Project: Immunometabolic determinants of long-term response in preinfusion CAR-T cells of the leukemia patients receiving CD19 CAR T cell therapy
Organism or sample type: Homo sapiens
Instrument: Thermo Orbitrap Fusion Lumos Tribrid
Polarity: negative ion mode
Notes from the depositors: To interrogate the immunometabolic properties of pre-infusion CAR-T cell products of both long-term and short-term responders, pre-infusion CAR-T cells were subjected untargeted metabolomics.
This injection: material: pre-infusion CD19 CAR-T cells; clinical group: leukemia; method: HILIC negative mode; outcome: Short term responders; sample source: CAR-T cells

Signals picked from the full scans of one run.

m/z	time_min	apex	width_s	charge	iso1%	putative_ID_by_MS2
242.1761	1.02	1.1e6	3	1	14	C13H24NO3-
236.1053	1.02	1.1e6	2	-	-
221.1546	1.02	8.9e5	3	1	15
445.1998	1.02	6.8e5	3	1	20
401.0408	1.02	6.7e5	2	-	-
271.2278	1.02	6.2e5	3	1	19
129.0557	1.02	5.0e5	17	-	-
228.1603	1.02	4.7e5	3	-	-
232.9753	1.02	4.5e5	3	-	-
463.3280	1.02	3.7e5	2	1	25
171.1027	1.02	3.5e5	4	-	-
116.9289	1.03	8.7e5	5	-	-
722.5142	1.03	7.4e5	2	-	-
748.5283	1.03	7.3e5	2	1	46
790.5606	1.03	4.1e5	3	1	39
747.5189	1.03	3.9e5	2	-	-
746.5142	1.03	3.7e5	2	-	-
766.5403	1.03	3.7e5	3	1	53
270.2073	1.03	3.4e5	4	1	15
742.5404	1.03	3.0e5	2	1	53
85.0043	1.04	1.7e6	33	-	-	C2HN2O2-
119.0349	1.04	5.6e5	23	-	-
141.0169	1.05	6.5e5	15	1	5
761.5827	1.05	4.9e5	4	1	44
100.0040	1.05	2.9e5	16	-	-
75.0087	1.06	6.3e5	15	-	-
89.0244	1.06	5.0e5	20	-	-
112.9992	1.06	4.5e5	16	-	-
132.9234	1.06	4.0e5	5	-	-
111.0200	1.07	3.4e5	20	-	-
101.0244	1.09	3.9e5	18	-	-
101.9337	1.09	3.0e5	4	-	-
115.0401	1.11	5.1e5	13	-	-	C5H7O3-
134.0472	1.12	1.1e6	15	1	6	Adenine, C5H5N5 [M-H]-
290.9686	1.12	5.7e5	13	-	-
112.9992	1.12	4.0e5	5	-	-
134.8946	1.13	5.9e5	6	-	-
115.0400	1.13	4.8e5	10	-	-	C5H7O3-
100.9336	1.14	4.0e6	11	-	-
130.9442	1.14	2.8e6	11	1	1
115.9207	1.14	1.8e6	10	-	-
132.9234	1.14	6.8e5	9	-	-
101.9337	1.14	4.5e5	7	1	5
87.0087	1.14	4.5e5	13	-	-
131.9443	1.14	3.2e5	10	1	8
179.0381	1.17	3.6e5	20	-	-
119.0170	1.20	1.0e6	14	-	-
112.9991	1.20	3.4e5	9	-	-
263.9397	1.20	3.0e5	10	-	-
289.9921	1.20	2.9e5	263	-	-
155.0017	1.21	1.1e6	11	1	3
94.9806	1.21	3.4e5	43	-	-
137.9405	1.23	1.3e6	12	-	-
82.9541	1.23	6.2e5	9	-	-
232.9246	1.23	5.6e5	13	-	-
172.9578	1.23	4.2e5	18	-	-
256.9610	1.23	3.0e5	12	-	-
121.0295	1.25	5.2e5	20	-	-
135.9453	1.27	2.9e6	5	-	-
87.0088	1.27	3.1e5	4	-	-
112.9857	1.30	9.3e6	20	1	2
116.9285	1.30	4.1e6	21	-	-
117.9287	1.30	4.8e5	134	-	-
110.9758	1.35	4.6e5	9	-	-
137.9405	1.38	1.3e6	5	-	-
110.9758	1.39	5.6e5	4	-	-
161.9136	1.43	5.2e5	21	-	-
248.9731	1.44	1.6e6	133	1	2
171.0121	1.44	4.3e5	24	1	8	C7H7O3S-
293.1757	1.45	5.4e5	4	-	-
72.9931	1.45	2.9e5	65	-	-
116.9286	1.47	3.6e6	3	-	-
87.0087	1.48	2.9e5	15	-	-
146.9660	1.50	7.9e5	23	-	-
202.0899	1.53	4.6e5	16	-	-
115.0400	1.54	2.9e5	6	-	-
87.0087	1.58	3.0e5	4	-	-
116.9285	1.59	3.6e6	11	-	-
119.0170	1.61	5.2e5	6	-	-
75.0087	1.62	3.6e5	25	-	-
115.0400	1.62	3.1e5	6	-	-
93.0094	1.62	3.0e5	58	-	-
202.0898	1.69	3.5e5	3	-	-
134.0472	1.70	4.7e5	9	-	-
115.0400	1.70	3.4e5	5	-	-
116.9285	1.74	3.8e6	23	-	-
119.0170	1.74	5.4e5	6	-	-
202.0890	1.74	3.0e5	6	-	-
158.9391	1.75	3.9e6	139	-	-
133.9917	1.78	3.2e5	3	-	-
75.0087	1.78	3.6e5	4	-	-
202.0900	1.80	4.0e5	5	-	-
132.0762	1.81	3.7e5	17	-	-
119.0169	1.82	5.4e5	4	-	-
133.9918	1.83	3.8e5	9	-	-
135.9453	1.85	4.1e6	4	-	-
119.0170	1.90	5.3e5	7	-	-
83.0251	1.92	1.2e6	28	-	-	C3H3N2O-
87.0087	1.92	3.2e5	49	-	-
75.0087	1.93	3.5e5	8	-	-
139.9381	1.93	2.9e5	64	-	-
135.9451	1.94	5.4e6	64	1	3
159.9392	1.95	4.9e5	137	-	-
134.0472	1.95	4.8e5	12	-	-
116.9343	1.95	3.1e5	7	-	-
202.0892	1.97	3.3e5	4	-	-
202.0643	1.99	3.9e5	18	-	-
202.0900	2.02	4.8e5	5	-	-
287.9940	2.05	1.4e7	265	-	-
119.0170	2.05	6.4e5	25	-	-
134.0472	2.05	5.1e5	7	-	-
182.9886	2.05	3.6e5	198	-	-	C3HF6O2-
134.8947	2.05	3.2e5	43	-	-
114.9362	2.06	6.4e5	151	-	-
115.0400	2.06	3.1e5	14	-	-
121.0295	2.07	3.5e5	14	-	-
75.0087	2.09	3.7e5	4	-	-
75.0087	2.13	3.7e5	7	-	-
116.9286	2.16	3.1e6	4	-	-
202.0900	2.19	5.1e5	9	-	-
121.0295	2.20	3.5e5	10	-	-
155.0018	2.21	9.8e5	103	-	-
111.0200	2.24	5.6e5	22	-	-	C4H3N2O2-
134.0472	2.25	4.7e5	9	-	-	C5H5N5 [M-H]-
75.0087	2.28	3.7e5	9	-	-
93.0094	2.28	2.9e5	13	1	5
111.0200	2.30	9.5e5	14	1	5	C4H3N2O2-
134.0472	2.32	5.1e5	12	-	-	C5H5N5 [M-H]-
115.0400	2.32	2.9e5	4	-	-
116.9285	2.42	3.1e6	15	-	-
202.0900	2.42	4.6e5	9	-	-
134.0472	2.49	4.7e5	5	-	-	C5H5N5 [M-H]-
115.0400	2.49	2.9e5	4	-	-
288.9956	2.53	2.5e6	262	-	-
285.9998	2.53	7.3e5	263	-	-
202.0902	2.53	3.6e5	6	-	-
85.0044	2.57	1.4e6	4	-	-	C2HN2O2-
75.0087	2.57	3.5e5	15	-	-
115.0400	2.57	3.1e5	5	-	-
93.0094	2.57	3.1e5	22	-	-
112.9857	2.60	7.5e6	4	-	-
134.0472	2.63	4.8e5	5	-	-	C5H5N5 [M-H]-
116.9285	2.72	2.9e6	17	-	-
78.9188	2.72	8.3e5	47	-	-
202.0898	2.77	3.7e5	12	-	-
115.0400	2.78	3.2e5	13	-	-
121.0295	2.86	3.0e5	3	-	-
115.0400	2.87	3.1e5	5	-	-
80.9168	2.89	8.7e5	47	-	-
75.0087	2.92	3.5e5	21	-	-
202.0898	2.95	3.3e5	7	-	-
115.0400	2.97	3.0e5	4	-	-
85.0044	2.99	1.3e6	3	-	-
115.0400	3.02	3.1e5	4	-	-
93.0094	3.02	3.1e5	13	-	-
87.0087	3.02	3.0e5	36	-	-
121.0295	3.03	2.9e5	11	-	-
112.9856	3.11	7.8e6	70	-	-
116.9285	3.12	2.6e6	5	-	-
202.0899	3.12	3.8e5	8	-	-
121.0295	3.15	2.9e5	5	-	-
116.9285	3.18	2.4e6	7	-	-
75.0087	3.18	3.4e5	16	-	-
155.0018	3.20	8.8e5	21	-	-
202.0897	3.21	3.4e5	13	-	-
101.0244	3.26	3.3e5	92	-	-	C4H5O3-
116.9285	3.31	2.3e6	38	-	-
115.0400	3.33	3.2e5	8	-	-
121.0295	3.37	3.0e5	17	-	-
202.0898	3.38	4.1e5	9	-	-
155.0017	3.41	8.7e5	20	-	-
202.0643	3.45	3.6e5	25	-	-
115.0400	3.46	3.1e5	7	-	-
75.0087	3.48	3.5e5	23	-	-
202.0898	3.57	3.4e5	10	-	-
115.0400	3.59	3.0e5	7	-	-
121.0295	3.59	2.9e5	6	-	-
202.0896	3.66	4.2e5	5	-	-
135.9452	3.67	1.7e6	5	-	-
164.0433	3.69	1.2e6	59	-	-
155.0017	3.74	8.5e5	7	-	-
122.0840	3.75	5.0e5	32	-	-
115.0400	3.77	3.2e5	6	-	-
202.0643	3.78	4.0e5	11	-	-
112.9991	3.80	2.9e5	7	-	-
119.0170	3.84	6.9e5	139	-	-
121.0295	3.90	2.9e5	11	-	-
115.0400	3.92	3.0e5	5	-	-	C5H7O3-
122.0840	3.96	5.7e5	17	-	-
202.0898	3.98	3.3e5	9	-	-
115.0400	3.98	3.0e5	4	-	-	C5H7O3-
135.0312	4.12	4.2e5	6	-	-	C5H3N4O-
115.0400	4.12	2.9e5	3	-	-	C5H7O3-
155.0017	4.15	7.7e5	29	-	-
115.0400	4.21	2.9e5	7	-	-	C5H7O3-
202.0634	4.22	3.4e5	4	-	-
135.0312	4.25	6.6e5	11	-	-	C5H3N4O-
87.0087	4.27	2.9e5	11	-	-
134.0472	4.38	1.3e6	73	1	6	Adenine, C5H5N5 [M-H]-
202.0901	4.38	3.4e5	3	-	-
141.0169	4.43	5.9e5	221	-	-
202.0643	4.44	3.7e5	14	-	-
234.9757	4.45	2.9e5	39	-	-
202.0900	4.51	3.1e5	8	-	-
243.0620	4.59	4.3e5	15	1	10
122.0840	4.62	6.6e5	39	-	-
306.0578	4.63	4.1e5	11	1	9	C9H12N3O9-
135.0312	4.69	1.1e6	13	1	6	C5H3N4O-
89.0244	4.74	3.4e5	149	-	-	C3H5O3-
207.0851	4.80	2.1e6	15	1	11
98.0247	4.81	2.9e5	24	-	-
112.9992	4.95	2.9e5	9	-	-
172.9578	5.08	6.7e5	11	-	-
232.9245	5.08	6.4e5	10	-	-
217.0028	5.08	4.0e5	61	-	-
256.9609	5.08	3.2e5	10	-	-
196.9946	5.08	2.9e5	11	-	-
168.8362	5.12	4.1e5	7	-	-
170.8332	5.12	6.3e5	8	1	4
255.8221	5.13	1.7e6	7	-	-
257.8190	5.13	1.7e6	7	-	-
259.8160	5.13	5.5e5	7	-	-
263.9496	5.13	5.4e5	5	1	10
245.0930	5.13	4.7e5	4	1	15	C13H13N2O3-
153.8686	5.14	3.5e5	5	-	-
197.8083	5.15	1.4e6	4	1	2
195.8112	5.15	1.1e6	4	-	-
92.9280	5.15	5.6e5	4	-	-
164.8392	5.15	3.7e5	5	-	-
94.9251	5.15	3.7e5	4	-	-
162.8424	5.15	3.1e5	5	-	-
134.8947	5.16	1.6e6	5	-	-
160.8421	5.19	9.3e5	13	-	-
117.0194	5.33	7.0e5	10	-	-
134.8950	5.35	1.0e6	3	-	-
160.8422	5.37	9.0e5	12	-	-
162.8392	5.39	8.7e5	25	-	-
267.0734	5.44	1.6e6	9	1	10
128.9993	5.44	2.9e5	5	-	-
89.0245	5.53	1.0e6	19	-	-	C3H5O3-
75.0088	5.55	9.6e5	5	-	-
88.0041	5.56	1.1e6	19	-	-
121.0446	5.56	8.9e5	3	1	4
102.0197	5.56	3.1e5	26	-	-	C3H4NO3-
112.9993	5.57	7.0e5	28	-	-
151.0709	5.59	9.3e5	17	-	-
121.0445	5.59	8.7e5	7	-	-
128.0354	5.59	6.8e5	17	-	-	C5H6NO3-
116.0354	5.59	2.8e5	37	-	-
206.1013	5.60	1.0e6	9	1	10
87.0088	5.61	3.0e5	53	-	-
208.9344	5.63	8.5e5	12	-	-
210.9314	5.63	3.9e5	12	-	-
134.8947	5.66	4.1e6	7	-	-
136.8918	5.66	1.5e6	6	-	-
135.8948	5.66	4.9e5	6	1	7
197.8083	5.66	1.4e6	5	-	-
195.8112	5.66	1.2e6	5	-	-
199.8055	5.66	7.1e5	5	-	-
153.8687	5.66	5.7e5	6	-	-
345.0593	5.66	5.2e5	5	1	11
155.8657	5.66	3.7e5	6	-	-
92.9280	5.67	1.1e6	7	-	-
94.9251	5.67	8.3e5	7	-	-
112.9993	5.69	5.0e5	5	-	-
255.8221	5.70	1.2e6	7	-	-
257.8191	5.70	1.2e6	8	-	-
194.9060	5.70	4.4e5	6	-	-
116.9286	5.71	9.9e5	38	-	-
115.0037	5.71	3.0e5	6	-	-
263.9497	5.72	5.8e5	5	1	10
89.0244	5.76	4.5e6	6	1	4
208.9343	5.76	2.1e6	16	-	-
210.9314	5.76	8.7e5	15	-	-
179.0382	5.76	4.4e5	4	1	5
72.9931	5.76	2.9e5	21	-	-
119.0171	5.77	1.1e6	4	1	4
89.0244	5.78	5.0e6	10	1	4
117.0194	5.80	1.0e6	9	1	2
288.9089	5.80	4.5e5	14	-	-
250.9815	5.80	3.7e5	14	-	-
232.9246	5.82	1.2e6	17	-	-
286.9118	5.84	1.1e6	15	-	-
89.0246	5.92	3.4e6	3	-	-
112.9992	5.93	4.3e5	3	-	-
223.0335	6.02	5.4e5	11	1	10
287.9940	6.03	2.8e6	14	1	13
165.0750	6.05	2.9e7	8	1	9
148.0485	6.05	1.3e6	8	1	7
353.1392	6.05	7.6e5	7	1	19
119.0170	6.05	6.0e5	4	-	-
164.0718	6.05	4.1e5	8	-	-
128.0354	6.05	2.9e5	11	-	-	C5H6NO3-
247.0779	6.06	2.2e6	10	1	10
112.9993	6.07	4.7e5	7	-	-
85.0043	6.09	7.6e5	15	-	-	C2HN2O2-
119.0171	6.10	5.4e5	20	-	-
128.0354	6.10	3.3e5	21	-	-	C5H6NO3-
172.9578	6.13	1.3e6	18	-	-
154.9474	6.13	3.3e5	18	-	-
119.0350	6.16	5.7e5	31	-	-
112.9993	6.16	4.8e5	14	-	-
111.0201	6.17	2.9e5	78	-	-
88.0040	6.19	4.5e5	17	1	3
75.0087	6.23	1.1e6	47	-	-
196.9946	6.24	3.2e5	14	-	-
146.9660	6.25	9.8e5	14	-	-
77.0544	6.27	4.3e5	2	-	-
225.0295	6.29	7.4e5	2	1	8
88.0041	6.29	4.0e5	8	-	-
309.0421	6.30	2.1e6	3	1	8
287.0601	6.30	1.5e6	4	1	8
206.0218	6.30	1.1e6	4	1	5
203.0473	6.30	5.2e5	6	-	-
453.0761	6.30	4.0e5	3	1	17
77.0546	6.31	9.8e6	2	1	3
265.0780	6.32	4.6e6	5	1	9
121.0444	6.32	1.0e8	5	1	5
151.0708	6.32	3.9e7	2	1	0
120.0385	6.32	1.9e6	5	-	-
86.0514	6.32	4.9e5	2	-	-
77.0546	6.33	1.1e7	4	1	3
88.0670	6.33	3.0e6	5	-	-
102.0277	6.33	2.1e6	5	1	4
317.0864	6.33	1.8e6	4	1	5
339.0684	6.33	1.5e6	4	1	3
202.0893	6.33	4.3e5	10	-	-
201.9982	6.33	4.0e5	7	-	-
290.0038	6.33	3.8e5	6	1	16
483.1021	6.33	3.6e5	4	1	11
106.0777	6.34	4.0e6	4	-	-
150.0676	6.34	3.1e6	4	-	-
295.1044	6.34	1.7e6	4	1	6
117.0194	6.34	1.3e6	17	-	-
86.0514	6.34	9.3e5	3	-	-
202.0644	6.34	5.7e5	6	-	-
513.1284	6.34	3.0e5	4	-	-
151.0707	6.35	6.9e7	3	1	0
173.0526	6.35	3.6e6	5	-	-
347.1127	6.35	1.7e6	4	-	-
121.0492	6.35	1.0e6	5	-	-
325.1308	6.35	8.2e5	4	-	-
121.0503	6.35	6.6e5	5	-	-
303.1236	6.35	3.4e5	4	1	12
121.0519	6.35	2.9e5	5	-	-
369.0946	6.36	1.8e6	5	-	-
202.0931	6.36	3.3e5	6	-	-
85.0044	6.38	5.5e5	2	-	-
255.0557	6.39	1.0e6	6	-	-
141.0169	6.40	8.9e6	10	1	5
217.0482	6.40	1.9e6	9	1	6
223.0199	6.40	3.6e5	7	-	-
244.0673	6.42	3.8e5	11	-	-
305.0231	6.42	2.8e5	6	1	10
119.0351	6.44	4.6e5	18	-	-
88.0040	6.45	4.1e5	4	-	-
116.9286	6.45	3.8e5	6	-	-
128.0353	6.45	2.9e5	4	-	-
268.0802	6.46	4.0e5	7	1	11
186.0772	6.46	3.1e6	10	-	-	C8H12NO4-
146.9660	6.47	5.2e5	6	-	-
232.9246	6.48	6.9e5	7	-	-
88.0040	6.48	4.3e5	5	-	-
208.9343	6.48	4.1e5	5	-	-
172.9579	6.49	1.0e6	8	-	-
112.9993	6.49	4.2e5	13	-	-
196.9946	6.50	3.4e5	9	-	-
181.0718	6.53	4.8e6	3	1	6
85.0044	6.53	6.5e5	31	-	-	C2HN2O2-
352.9448	6.55	3.0e6	4	1	8
450.9220	6.55	1.8e6	4	1	11
548.8992	6.55	7.4e5	4	1	12
646.8768	6.55	4.6e5	4	1	16
156.9909	6.56	3.9e7	4	1	5
254.9678	6.56	1.3e6	4	1	7
142.9753	6.56	4.4e5	4	1	4
112.9996	6.56	3.3e5	4	-	-
132.9465	6.56	3.2e5	5	-	-
88.0041	6.57	4.2e5	2	-	-
221.0306	6.60	5.4e5	6	-	-
75.0087	6.71	1.2e6	7	-	-
89.0244	6.71	9.7e5	8	-	-	C3H5O3-
116.9286	6.71	3.2e5	5	-	-
146.9660	6.72	9.1e5	13	-	-
124.1220	6.77	3.5e6	3	-	-
112.9993	6.79	4.7e5	15	-	-
89.0244	6.81	9.7e5	13	-	-	C3H5O3-
88.0040	6.81	5.1e5	19	-	-
287.9942	6.81	2.2e6	10	1	14
172.9579	6.81	1.8e6	17	-	-
119.0171	6.81	5.9e5	20	-	-
154.9475	6.81	4.0e5	18	-	-
171.0663	6.82	3.8e5	4	1	8
124.1219	6.83	1.2e7	5	1	6
206.1246	6.83	1.2e6	5	1	10
181.0718	6.84	3.2e6	6	1	6
131.0350	6.84	1.5e6	3	1	5
217.0483	6.84	1.0e6	8	1	7
244.0673	6.84	4.2e5	7	1	7
103.0038	6.86	5.8e5	4	-	-
